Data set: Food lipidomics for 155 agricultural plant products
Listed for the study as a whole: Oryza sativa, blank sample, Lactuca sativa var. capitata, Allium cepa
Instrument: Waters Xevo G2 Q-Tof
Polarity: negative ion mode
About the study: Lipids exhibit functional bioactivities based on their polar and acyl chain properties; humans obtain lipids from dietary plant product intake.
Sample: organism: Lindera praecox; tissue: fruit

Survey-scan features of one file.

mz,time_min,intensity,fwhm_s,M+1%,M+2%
783.5953,9.54,4.1e2,2,-,-
699.4901,9.55,6.1e2,2,-,-
109.0415,9.56,6.9e2,5,-,-
756.4421,9.56,3.8e2,3,-,-
142.8812,9.56,3.3e2,3,-,-
322.7129,9.57,6.1e2,2,-,-
732.4377,9.57,2.7e2,2,-,-
182.8380,9.57,1.8e2,3,-,-
780.4631,9.57,1.8e2,2,-,-
107.0231,9.58,1.6e2,1,-,-
299.2014,9.58,3.8e2,1,-,-
758.4642,9.58,2.5e2,2,-,-
753.4412,9.58,1.8e2,2,-,-
150.0665,9.59,1.8e2,4,-,-
729.4211,9.59,2.1e2,2,-,-
146.9668,9.59,3.6e2,8,-,-
195.8140,9.61,4.7e2,1,-,-
783.4737,9.61,2.7e2,2,-,-
299.1983,9.61,5.8e2,2,-,-
324.7107,9.61,2.8e2,2,-,-
142.8828,9.62,2.9e2,2,-,-
698.4894,9.62,2.0e2,3,-,-
144.8816,9.63,5.7e2,4,-,-
699.4974,9.63,3.2e2,1,-,-
101.9331,9.63,1.6e2,3,-,-
756.4389,9.64,2.4e2,3,-,-
158.8925,9.64,1.8e2,2,-,-
670.4554,9.64,2.9e2,2,-,-
729.4285,9.64,2.0e2,3,-,-
485.2877,9.64,1.7e2,3,-,-
755.5531,9.64,2.2e2,2,-,-
123.0586,9.64,1.9e2,3,-,-
697.4791,9.65,7.3e2,9,-,-
734.4589,9.65,5.7e2,3,41,-
162.8903,9.65,2.0e2,2,-,-
783.5986,9.65,1.7e2,3,-,-
673.4844,9.65,5.5e2,2,-,-
780.4589,9.65,1.8e2,1,-,-
146.9642,9.66,4.2e2,2,-,-
740.4765,9.66,1.7e2,2,-,-
757.4431,9.66,1.6e2,3,-,-
106.0379,9.67,4.2e2,1,-,-
157.9292,9.67,5.2e2,3,-,-
320.7175,9.67,3.8e2,2,-,-
758.4659,9.67,3.0e2,4,-,-
732.4459,9.67,2.1e2,2,-,-
159.9762,9.68,3.9e2,2,-,-
195.8098,9.68,3.3e2,1,-,-
771.3896,9.68,1.7e2,2,-,-
109.0433,9.69,3.9e2,4,-,-
142.8832,9.69,4.2e2,3,-,-
734.4572,9.70,3.0e2,3,-,-
756.4468,9.71,3.8e2,4,-,-
134.0350,9.71,2.4e2,2,-,-
299.2030,9.71,5.0e2,7,-,-
195.8139,9.71,2.9e2,2,-,-
127.0494,9.71,1.9e2,2,-,-
299.1974,9.72,6.4e2,3,-,-
670.4479,9.72,3.4e2,3,-,-
697.4689,9.72,5.2e2,2,-,-
221.8434,9.73,2.7e2,3,-,-
754.4282,9.73,2.3e2,3,-,-
698.4800,9.73,3.1e2,2,-,-
142.8856,9.74,3.2e2,3,-,-
320.7119,9.74,2.9e2,2,-,-
783.5945,9.74,2.2e2,4,-,-
322.7140,9.75,4.1e2,4,-,-
195.8107,9.75,1.9e2,3,-,-
734.4655,9.76,3.3e2,2,-,-
139.0109,9.76,1.6e2,3,-,-
729.4111,9.76,1.6e2,2,-,-
221.8479,9.76,1.7e2,3,-,-
758.4694,9.77,2.4e2,2,-,-
159.9778,9.77,1.5e2,2,-,-
755.5624,9.78,2.7e2,5,-,-
735.4725,9.78,3.1e2,3,-,-
106.0388,9.78,2.4e2,3,-,-
320.7157,9.79,4.1e2,4,-,-
219.8442,9.79,5.6e2,1,-,-
182.8369,9.79,3.9e2,3,-,-
130.0413,9.80,1.5e2,1,-,-
142.8827,9.80,3.0e2,3,-,-
134.0391,9.81,1.5e2,1,-,-
670.4522,9.81,3.8e2,3,-,-
157.9318,9.81,1.7e2,4,-,-
180.8598,9.81,1.5e2,3,-,-
299.2000,9.82,6.9e2,3,-,-
138.0176,9.82,4.6e2,2,-,-
758.4513,9.82,5.7e2,2,-,-
756.4431,9.82,3.3e2,2,-,-
322.7149,9.82,2.9e2,5,-,-
146.9641,9.84,3.7e2,2,-,-
180.8433,9.84,6.1e2,3,-,-
195.8080,9.84,3.2e2,4,-,-
694.4534,9.85,5.3e2,2,-,-
320.7207,9.85,4.8e2,4,-,-
142.8798,9.85,3.1e2,2,-,-
697.4880,9.86,5.5e2,2,-,-
759.4545,9.86,1.9e2,2,-,-
107.0261,9.86,1.5e2,3,-,-
780.4458,9.86,1.7e2,2,-,-
670.4330,9.87,2.9e2,2,-,-
134.0370,9.87,2.2e2,2,-,-
138.0225,9.88,2.0e2,2,-,-
107.0218,9.89,2.6e2,2,-,-
318.7131,9.89,1.6e2,2,-,-
699.5056,9.89,1.6e2,2,-,-
137.0123,9.90,2.1e2,3,-,-
324.7155,9.91,3.3e2,1,-,-
734.4598,9.91,3.1e2,4,-,-
739.4582,9.91,2.1e2,4,-,-
142.8830,9.91,3.5e2,1,-,-
159.9714,9.91,1.8e2,1,-,-
729.4217,9.91,2.6e2,2,-,-
320.7190,9.92,4.8e2,3,-,-
670.4531,9.92,3.3e2,3,-,-
698.4901,9.92,2.4e2,2,-,-
144.8825,9.92,4.6e2,2,-,-
124.0523,9.93,3.4e2,2,-,-
146.9658,9.93,3.2e2,3,-,-
698.4780,9.93,1.9e2,5,-,-
299.2022,9.93,5.2e2,1,-,-
219.8451,9.94,2.8e2,3,-,-
101.9337,9.94,1.9e2,4,-,-
735.4653,9.94,3.0e2,2,-,-
698.4905,9.94,2.1e2,2,-,-
162.8878,9.94,1.7e2,2,-,-
197.8080,9.95,3.3e2,6,-,-
134.0379,9.96,1.7e2,3,-,-
109.0391,9.96,5.7e2,3,-,-
195.8086,9.96,3.6e2,3,-,-
146.9693,9.96,3.1e2,2,-,-
148.0521,9.96,2.2e2,2,-,-
693.4576,9.97,4.2e2,1,-,-
674.4816,9.97,2.5e2,2,-,-
758.4595,9.97,3.2e2,2,-,-
320.7149,9.98,3.0e2,2,-,-
485.2777,9.98,2.0e2,2,-,-
255.8229,9.98,1.6e2,2,-,-
758.4730,9.99,3.8e2,3,-,-
219.8417,9.99,3.5e2,2,-,-
144.8848,9.99,3.5e2,3,-,-
670.4530,10.00,4.2e2,3,-,-
673.4714,10.00,4.6e2,7,-,-
187.9406,10.01,2.7e2,1,-,-
755.5553,10.01,2.1e2,2,-,-
758.4478,10.01,2.5e2,1,-,-
732.4398,10.01,2.4e2,4,-,-
144.8825,10.02,4.3e2,3,-,-
324.7118,10.02,3.4e2,2,-,-
121.0275,10.02,2.3e2,1,-,-
739.4668,10.02,2.6e2,2,-,-
101.9378,10.02,1.8e2,2,-,-
699.4998,10.03,2.3e2,3,-,-
138.0171,10.03,1.6e2,3,-,-
187.9433,10.04,2.4e2,2,-,-
763.4366,10.04,1.6e2,2,-,-
109.0403,10.04,6.5e2,4,-,-
758.4666,10.04,3.1e2,3,-,-
142.8834,10.04,2.6e2,5,-,-
734.4634,10.05,6.4e2,1,-,-
195.8126,10.06,2.2e2,5,-,-
669.4547,10.06,5.8e2,2,-,-
320.7170,10.06,4.2e2,2,-,-
182.8548,10.06,3.9e2,1,-,-
756.4391,10.07,5.6e2,1,-,-
763.4536,10.07,1.8e2,2,-,-
754.4246,10.08,4.0e2,2,-,-
219.8482,10.08,2.0e2,1,-,-
670.4592,10.09,2.8e2,4,-,-
299.1998,10.10,4.5e2,2,-,-
197.8044,10.10,5.5e2,3,-,-
123.0563,10.10,2.6e2,2,-,-
756.4470,10.11,4.1e2,4,48,-
197.8089,10.11,3.0e2,4,-,-
102.9298,10.12,2.3e2,2,-,-
670.4447,10.12,2.3e2,2,-,-
109.0353,10.12,4.4e2,2,-,-
759.4632,10.13,2.0e2,2,-,-
753.4350,10.13,1.7e2,3,-,-
698.4927,10.13,2.2e2,1,-,-
697.4759,10.13,5.0e2,3,-,-
144.8767,10.13,3.8e2,2,-,-
780.4509,10.13,2.7e2,3,-,-
693.4476,10.14,6.3e2,2,42,-
123.0524,10.14,2.4e2,2,-,-
320.7158,10.14,3.9e2,4,-,-
691.4267,10.14,3.0e2,2,-,-
144.8805,10.14,2.6e2,3,-,-
221.8472,10.14,1.9e2,3,-,-
199.8013,10.15,1.8e2,1,-,-
669.4412,10.16,5.7e2,2,-,-
755.5581,10.16,2.4e2,4,-,-
673.4843,10.17,3.6e2,2,-,-
159.9742,10.17,1.9e2,2,-,-
137.0066,10.17,1.7e2,1,-,-
322.7151,10.18,3.3e2,3,-,-
754.4181,10.18,2.2e2,1,-,-
757.4441,10.18,1.8e2,1,-,-
698.4763,10.18,3.6e2,3,-,-
299.1957,10.19,5.0e2,2,-,-
320.7146,10.19,2.3e2,2,-,-
182.8330,10.19,1.8e2,2,-,-
758.4522,10.20,3.7e2,2,-,-
694.4523,10.20,3.0e2,5,-,-
299.2051,10.20,4.1e2,3,-,-
123.0586,10.20,2.3e2,4,-,-
107.0260,10.20,1.9e2,1,-,-
739.4598,10.20,1.6e2,1,-,-
124.0531,10.20,1.6e2,3,-,-
159.9776,10.20,1.6e2,2,-,-
783.5973,10.21,1.7e2,2,-,-
144.8794,10.21,3.6e2,1,-,-
257.8153,10.21,1.7e2,2,-,-
200.8551,10.21,1.6e2,3,-,-
106.0435,10.21,1.6e2,4,-,-
322.7108,10.22,3.4e2,2,-,-
780.4400,10.22,2.1e2,6,-,-
142.8808,10.23,4.6e2,2,-,-
195.8049,10.23,2.4e2,2,-,-
320.7212,10.23,2.8e2,1,-,-
101.9342,10.23,2.0e2,3,-,-
187.9391,10.23,1.6e2,2,-,-
734.4500,10.23,3.4e2,1,-,-
485.2916,10.23,2.4e2,2,-,-
756.4475,10.24,2.8e2,2,-,-
199.8082,10.24,2.0e2,2,-,-
769.5666,10.24,1.5e2,1,-,-
673.4778,10.24,4.0e2,4,-,-
123.0569,10.24,2.0e2,1,-,-
197.8080,10.25,3.7e2,1,-,-
758.4602,10.25,3.4e2,2,-,-
136.0503,10.25,1.6e2,2,-,-
697.4922,10.25,4.6e2,2,-,-
120.0552,10.25,1.8e2,2,-,-
195.8121,10.26,2.1e2,3,-,-
729.4459,10.26,1.8e2,2,-,-
146.9598,10.26,2.3e2,2,-,-
756.4341,10.26,4.9e2,3,-,-
734.4612,10.26,2.8e2,2,-,-
670.4559,10.26,2.8e2,4,-,-
322.7139,10.27,4.1e2,3,-,-
162.8918,10.27,2.9e2,2,-,-
219.8466,10.27,2.9e2,3,-,-
101.9321,10.28,2.8e2,1,-,-
144.8834,10.28,4.2e2,3,-,-
320.7128,10.28,2.2e2,3,-,-
697.4774,10.28,5.6e2,1,49,-
673.4692,10.28,5.2e2,4,-,-
698.4719,10.28,2.3e2,3,-,-
693.4534,10.30,5.2e2,2,-,-
197.8054,10.30,4.1e2,3,-,-
699.5028,10.31,1.9e2,2,-,-
106.0401,10.31,2.7e2,3,-,-
697.4698,10.31,5.6e2,3,-,-
320.7218,10.31,3.8e2,4,-,-
780.4502,10.33,1.9e2,3,-,-
322.7141,10.33,4.4e2,6,-,-
320.7160,10.33,4.0e2,2,-,-
758.4696,10.33,3.3e2,2,-,-
673.4848,10.34,4.2e2,3,-,-
221.8430,10.34,2.4e2,2,-,-
142.8783,10.34,1.9e2,3,-,-
219.8438,10.35,1.9e2,4,-,-
134.0360,10.35,2.0e2,1,-,-
125.0337,10.35,1.6e2,4,-,-
758.4461,10.36,3.5e2,3,-,-
159.8977,10.36,1.8e2,1,-,-
734.4628,10.36,3.6e2,3,-,-
324.7110,10.36,2.4e2,2,-,-
195.8119,10.36,2.1e2,3,-,-
673.4759,10.36,3.7e2,2,-,-
109.0404,10.37,7.2e2,2,-,-
698.4938,10.37,4.3e2,1,-,-
320.7126,10.37,3.9e2,1,-,-
139.0024,10.37,2.5e2,1,-,-
691.4393,10.37,1.6e2,2,-,-
101.9316,10.37,2.8e2,3,-,-
318.7168,10.37,1.5e2,4,-,-
187.9395,10.38,1.6e2,3,-,-
669.4535,10.39,7.1e2,7,-,-
729.4298,10.39,3.9e2,2,-,-
780.4266,10.39,1.6e2,4,-,-
756.4448,10.41,3.5e2,3,-,-
783.5880,10.41,2.3e2,2,-,-
156.8998,10.41,2.1e2,2,-,-
159.9780,10.42,3.2e2,4,-,-
670.4617,10.42,2.2e2,3,-,-
300.1999,10.42,2.2e2,1,-,-
144.8820,10.42,4.0e2,3,-,-
734.4662,10.42,3.1e2,2,-,-
197.8050,10.42,4.4e2,4,-,-
694.4558,10.42,3.4e2,2,-,-
219.8482,10.43,2.1e2,3,-,-
758.4667,10.43,2.2e2,1,-,-
146.9662,10.44,3.1e2,4,-,-
673.4802,10.45,3.4e2,3,-,-
107.0228,10.45,1.6e2,2,-,-
754.4208,10.45,1.7e2,2,-,-
783.5743,10.46,2.0e2,2,-,-
123.0573,10.46,1.9e2,3,-,-
320.7151,10.47,3.4e2,2,-,-
780.4472,10.47,2.1e2,2,-,-
674.4915,10.47,1.8e2,3,-,-
691.4414,10.47,1.8e2,2,-,-
696.4716,10.47,5.8e2,3,-,-
219.8448,10.47,2.8e2,3,-,-
142.8819,10.48,3.8e2,7,-,-
134.0364,10.48,3.0e2,3,-,-
195.8120,10.48,4.4e2,3,-,-
182.8336,10.49,2.0e2,2,-,-
698.4793,10.49,1.8e2,4,-,-
299.2009,10.49,5.7e2,2,-,-
144.8777,10.50,5.5e2,2,-,-
669.4539,10.50,4.1e2,2,-,-
729.4073,10.50,2.0e2,3,-,-
123.0531,10.50,1.9e2,2,-,-
195.8072,10.51,2.2e2,3,-,-
673.4646,10.51,5.0e2,2,-,-
144.8828,10.51,1.9e2,2,-,-
693.4420,10.52,5.1e2,2,-,-
669.4483,10.52,4.2e2,2,-,-
146.9613,10.52,3.2e2,2,-,-
139.0069,10.52,1.6e2,3,-,-
756.4618,10.52,4.3e2,2,-,-
158.9727,10.53,7.0e2,3,-,-
769.4112,10.53,1.8e2,2,-,-
299.2041,10.54,3.4e2,2,-,-
121.0337,10.54,2.6e2,1,-,-
187.9436,10.54,1.7e2,2,-,-
757.4459,10.54,2.4e2,2,-,-
734.4598,10.55,3.4e2,3,-,-
753.4319,10.55,5.2e2,1,-,-
669.4491,10.55,5.4e2,2,-,-
758.4708,10.55,3.3e2,2,-,-
148.0493,10.55,2.3e2,2,-,-
106.0385,10.55,2.2e2,3,-,-
693.4522,10.56,5.5e2,14,-,-
221.8396,10.56,2.1e2,5,-,-
197.8071,10.56,2.7e2,4,-,-
318.7186,10.56,1.7e2,2,-,-
693.4456,10.57,5.6e2,3,44,-
255.8235,10.57,2.0e2,3,-,-
187.9450,10.57,1.6e2,2,-,-
696.4736,10.57,5.9e2,6,-,-
221.8447,10.58,1.7e2,3,-,-
669.4427,10.59,6.8e2,4,47,-
756.4464,10.59,2.9e2,4,-,-
123.0555,10.59,2.3e2,3,-,-
673.4840,10.60,4.0e2,2,-,-
130.0417,10.60,1.9e2,2,-,-
241.1398,10.60,1.6e2,2,-,-
758.4578,10.60,4.3e2,3,-,-
783.5774,10.60,2.7e2,3,-,-
780.4409,10.60,2.1e2,1,-,-
187.9415,10.61,3.6e2,1,-,-
757.4471,10.61,2.3e2,3,-,-
162.8939,10.61,1.7e2,2,-,-
136.0518,10.62,2.6e2,1,-,-
324.7158,10.62,2.3e2,1,-,-
137.0060,10.62,1.7e2,2,-,-
485.2791,10.62,1.6e2,3,-,-
694.4708,10.62,1.6e2,1,-,-
134.0351,10.63,3.4e2,2,-,-
219.8431,10.63,2.1e2,3,-,-
160.8943,10.63,1.6e2,3,-,-
299.1957,10.64,5.3e2,1,-,-
197.8055,10.64,3.5e2,1,-,-
146.9652,10.64,2.7e2,3,-,-
231.9308,10.65,2.0e2,1,-,-
299.2053,10.67,3.6e2,2,-,-
144.8805,10.67,3.8e2,4,-,-
148.0504,10.67,3.3e2,3,-,-
219.8417,10.68,2.3e2,7,-,-
101.9326,10.68,1.9e2,2,-,-
243.9052,10.68,1.7e2,3,-,-
137.0347,10.68,1.5e2,4,-,-
142.8817,10.68,2.8e2,2,-,-
693.4597,10.69,4.6e2,1,-,-
694.4585,10.70,3.7e2,2,-,-
106.0401,10.70,2.1e2,3,-,-
698.4883,10.70,1.9e2,2,-,-
299.2000,10.70,5.7e2,2,-,-
137.0082,10.70,2.0e2,2,-,-
756.4462,10.71,3.1e2,2,-,-
781.4408,10.71,2.4e2,2,-,-
763.4504,10.71,1.7e2,2,-,-
673.4807,10.71,6.4e2,2,-,-
670.4443,10.71,3.2e2,1,-,-
219.8474,10.71,2.2e2,9,-,-
107.0256,10.71,1.7e2,2,-,-
734.4628,10.72,3.2e2,4,-,-
221.8426,10.72,2.5e2,2,-,-
697.4724,10.72,6.6e2,2,-,-
669.4546,10.72,5.7e2,9,-,-
144.8806,10.72,4.9e2,4,-,-
197.8100,10.73,3.0e2,2,-,-
134.8906,10.73,1.8e2,2,-,-
693.4500,10.74,6.3e2,3,-,-
320.7160,10.75,4.0e2,7,-,-
